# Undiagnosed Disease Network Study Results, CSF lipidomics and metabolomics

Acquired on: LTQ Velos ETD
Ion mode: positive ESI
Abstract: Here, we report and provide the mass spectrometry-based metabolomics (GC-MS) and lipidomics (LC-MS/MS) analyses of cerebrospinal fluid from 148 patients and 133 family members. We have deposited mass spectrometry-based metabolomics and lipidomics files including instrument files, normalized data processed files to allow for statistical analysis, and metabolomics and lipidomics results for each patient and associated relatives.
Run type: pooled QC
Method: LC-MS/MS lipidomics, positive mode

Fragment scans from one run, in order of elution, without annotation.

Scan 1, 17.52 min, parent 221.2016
{"peakList": [[203.2211, 100], [175.1989, 40], [163.0622, 27], [193.1263, 18], [179.1935, 17], [165.1217, 15], [204.1176, 10], [113.1530, 10], [109.1324, 8], [147.1649, 7], [137.1456, 7], [125.1141, 7], [162.1782, 5], [180.0735, 5], [111.1349, 4], [149.1484, 4], [164.0547, 4]]}

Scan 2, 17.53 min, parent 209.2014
{"peakList": [[191.1678, 100], [149.0215, 39], [167.0569, 37], [152.1427, 35], [139.1364, 22], [181.2211, 14], [124.1554, 13], [153.1770, 11], [113.1510, 5]]}

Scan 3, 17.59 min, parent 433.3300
{"peakList": [[289.1210, 100], [141.1295, 93], [275.1222, 91], [127.0729, 71], [85.0814, 45], [415.2266, 29], [307.2403, 27], [293.0868, 27], [99.0430, 24], [416.2863, 20], [149.0965, 20], [320.9484, 17], [373.2841, 11], [323.0558, 8], [375.1961, 7], [397.4334, 6], [345.1586, 5]]}

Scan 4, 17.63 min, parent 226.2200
{"peakList": [[226.2208, 100], [166.1604, 38], [167.1815, 36], [208.1721, 18], [141.1716, 16], [150.1045, 10], [209.2051, 8], [168.1988, 5], [184.2087, 5], [137.1028, 2], [83.0576, 2]]}

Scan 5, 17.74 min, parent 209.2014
{"peakList": [[191.1169, 100], [149.1160, 51], [167.0459, 34], [192.2476, 19], [124.1434, 15], [163.1111, 13], [153.1561, 12], [166.2062, 11]]}

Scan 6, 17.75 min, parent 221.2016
{"peakList": [[203.2034, 100], [161.1664, 31], [179.1326, 23], [204.0920, 19], [193.2155, 18], [165.2044, 17], [175.1039, 16], [162.0678, 14], [123.1179, 12], [149.1712, 12], [177.1414, 10], [133.1664, 10], [125.1440, 8], [109.1330, 6], [151.1003, 5], [139.1376, 4], [159.1897, 4]]}

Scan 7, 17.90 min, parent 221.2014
{"peakList": [[203.1703, 100], [161.1102, 22], [163.1309, 18], [179.1273, 17], [204.1916, 17], [193.2044, 15], [133.0523, 8], [121.1613, 6], [113.1210, 6], [162.1113, 6]]}

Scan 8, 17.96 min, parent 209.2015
{"peakList": [[191.1120, 100], [149.0192, 45], [152.1495, 38], [167.0678, 34], [139.1302, 21], [124.1287, 16], [153.1431, 16], [100.1253, 15], [113.1173, 7], [135.1278, 7], [163.1549, 4], [138.1655, 4], [177.2019, 4]]}

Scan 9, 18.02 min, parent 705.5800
{"peakList": [[184.0735, 100], [185.0771, 25], [186.0778, 11]]}

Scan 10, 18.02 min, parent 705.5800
{"peakList": [[184.1011, 100], [185.0625, 27], [687.7556, 12], [186.0926, 10], [686.6647, 5]]}

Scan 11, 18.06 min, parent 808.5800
{"peakList": [[184.0685, 100], [185.0374, 26], [726.6554, 17], [186.0359, 8]]}

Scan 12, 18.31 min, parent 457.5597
{"peakList": [[121.0386, 100]]}

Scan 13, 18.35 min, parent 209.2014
{"peakList": [[209.1985, 100], [191.1308, 54], [182.2298, 34], [149.0347, 27], [167.0806, 25], [139.0892, 13], [192.2358, 11], [153.1825, 7], [124.1302, 7], [163.0564, 7], [151.0786, 6], [135.1568, 3], [123.1411, 3], [173.2058, 3]]}

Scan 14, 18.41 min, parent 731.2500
{"peakList": [[184.0736, 100], [237.0798, 33], [185.0772, 14], [238.0802, 11]]}

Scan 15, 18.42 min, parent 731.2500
{"peakList": [[682.2216, 100], [184.0718, 22], [681.3786, 15], [237.0683, 8]]}

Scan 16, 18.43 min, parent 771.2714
{"peakList": [[162.9559, 100], [184.0736, 86], [711.4327, 29], [712.4384, 16], [549.4908, 13], [550.4901, 5]]}

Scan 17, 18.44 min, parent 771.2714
{"peakList": [[711.4598, 100], [712.4537, 45]]}

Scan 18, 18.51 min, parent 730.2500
{"peakList": [[681.1793, 100], [184.0375, 18], [237.0478, 11], [680.4924, 9]]}

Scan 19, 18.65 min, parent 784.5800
{"peakList": [[184.0208, 100], [185.0793, 27], [186.0254, 10]]}

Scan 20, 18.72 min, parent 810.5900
{"peakList": [[184.0371, 100], [185.0627, 24], [186.1202, 12], [793.5525, 9], [780.5653, 5]]}

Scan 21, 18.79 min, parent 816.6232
{"peakList": [[758.6887, 100], [799.7681, 54], [675.6144, 39], [502.4260, 38], [631.7108, 27], [780.6023, 24], [798.8304, 20], [478.4739, 14], [757.6145, 13], [756.6149, 12], [797.7951, 8], [552.3919, 7], [688.4391, 6], [560.3840, 5], [654.8687, 5], [683.3911, 4], [781.7363, 4], [686.1677, 4], [184.0997, 4], [630.6471, 4], [734.6823, 4]]}

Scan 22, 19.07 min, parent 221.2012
{"peakList": [[203.1379, 100], [161.1895, 41], [179.2264, 25], [204.1599, 22], [193.2023, 17], [175.1267, 16], [162.1190, 10], [137.1606, 8], [133.0754, 7], [147.1096, 6], [109.1107, 6], [165.2151, 5], [125.0590, 5], [151.1641, 4]]}

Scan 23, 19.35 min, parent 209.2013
{"peakList": [[191.1113, 100], [152.1917, 56], [149.1171, 48], [167.1515, 46], [192.2010, 34], [124.1606, 15], [181.1812, 13], [163.1305, 8], [177.1974, 7], [113.1279, 6], [83.1182, 5]]}

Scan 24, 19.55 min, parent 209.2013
{"peakList": [[191.1044, 100], [149.0650, 54], [167.1348, 44], [152.1880, 40], [139.1380, 33], [192.2325, 29], [151.1770, 15], [100.0863, 13], [135.1546, 8], [113.1279, 5], [177.1310, 4]]}

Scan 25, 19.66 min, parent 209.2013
{"peakList": [[191.0799, 100], [182.2003, 69], [167.1171, 44], [149.0304, 42], [152.1837, 32], [192.1941, 27], [153.0695, 11], [166.1125, 10], [163.1300, 9], [135.1313, 7]]}

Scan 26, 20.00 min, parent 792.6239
{"peakList": [[184.0735, 100], [104.1070, 24], [478.3297, 17], [262.2531, 14], [651.5374, 6], [774.5791, 4]]}

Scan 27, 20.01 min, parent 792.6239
{"peakList": [[651.5668, 100], [774.6432, 74], [478.3258, 44], [734.5690, 25], [663.7986, 21], [612.6621, 16], [733.4367, 15], [184.0360, 14], [262.2339, 8], [756.6263, 7], [630.7528, 7], [664.7515, 6], [757.6489, 5], [479.2294, 4]]}

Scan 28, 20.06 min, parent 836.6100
{"peakList": [[184.0584, 100], [185.0600, 14], [580.3073, 10], [478.3397, 8], [579.2962, 6], [479.3640, 6], [186.1181, 4]]}

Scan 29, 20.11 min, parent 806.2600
{"peakList": [[237.0799, 100], [239.0763, 28], [238.0802, 26], [311.0978, 5]]}

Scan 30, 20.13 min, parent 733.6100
{"peakList": [[184.0354, 100], [185.0503, 23], [715.6409, 10], [186.0452, 9], [714.6208, 5]]}

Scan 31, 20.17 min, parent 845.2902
{"peakList": [[774.6729, 100], [784.5642, 94], [504.2958, 87], [760.7008, 60], [478.2881, 48], [785.6488, 45], [588.4109, 36], [505.3970, 31], [815.0210, 27], [479.4205, 20], [587.4219, 16], [506.3243, 16], [577.6920, 15], [787.6086, 13], [815.6386, 12], [704.6762, 11], [480.4219, 9], [795.1985, 9], [546.3221, 9], [589.3808, 8], [578.5890, 8], [832.5409, 8], [760.0595, 7], [799.7686, 7], [827.7673, 7], [562.4062, 7], [281.3253, 6], [812.6685, 6], [802.6171, 6], [309.3641, 6], [423.2438, 5], [549.2252, 5], [798.5297, 5], [809.5839, 5], [703.6805, 4], [697.6594, 4]]}

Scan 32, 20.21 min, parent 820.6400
{"peakList": [[782.6294, 100], [783.5985, 33], [762.6221, 29], [184.0629, 14], [761.5769, 8]]}

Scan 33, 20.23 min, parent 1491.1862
{"peakList": [[943.6533, 100], [760.6030, 66], [731.5964, 49], [774.6150, 9]]}

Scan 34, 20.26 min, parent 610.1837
{"peakList": [[355.0706, 100], [221.0848, 36], [285.0104, 29], [281.0518, 22], [400.9853, 19], [149.0452, 18], [299.0622, 15], [266.9995, 14], [239.0956, 10], [415.0377, 9], [418.9960, 5], [147.0660, 5], [344.9774, 4]]}

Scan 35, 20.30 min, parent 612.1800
{"peakList": [[357.1042, 100], [355.1013, 57], [356.1204, 36], [579.1070, 8], [373.1093, 5], [595.1888, 5], [221.0749, 5]]}

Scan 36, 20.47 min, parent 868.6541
{"peakList": [[146.9821, 100], [504.3437, 74], [526.3282, 73], [506.3581, 52], [600.5016, 51], [625.5164, 46], [724.4985, 33], [749.4974, 32], [184.0731, 29], [808.5837, 28], [343.1957, 24], [229.1915, 20], [788.8640, 20], [562.4094, 17], [375.1530, 16], [524.3209, 16], [102.1296, 15]]}

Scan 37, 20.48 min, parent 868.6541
{"peakList": [[868.6655, 100], [810.7162, 59], [783.6838, 42], [808.6801, 34], [809.7048, 14], [526.4457, 12], [504.4058, 10], [851.7228, 5], [832.7589, 3], [833.7778, 3]]}

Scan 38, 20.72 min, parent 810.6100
{"peakList": [[751.5798, 100], [750.6337, 46], [184.0692, 45], [630.6827, 26], [627.6049, 13], [648.6974, 12], [792.7229, 7], [626.6403, 6]]}

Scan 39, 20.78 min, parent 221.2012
{"peakList": [[203.2553, 100], [204.1112, 32], [179.1865, 18], [175.1821, 17], [193.1848, 13], [162.0975, 13], [147.1925, 9], [163.2009, 8], [125.0851, 7], [165.1487, 6], [95.0980, 6], [185.1645, 5]]}

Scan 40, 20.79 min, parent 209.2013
{"peakList": [[191.1009, 100], [182.2175, 89], [152.1586, 53], [149.0533, 50], [167.1798, 43], [100.0753, 23], [151.1048, 16], [153.1515, 16], [163.2130, 10], [135.1156, 8], [173.1913, 5], [168.0498, 4]]}
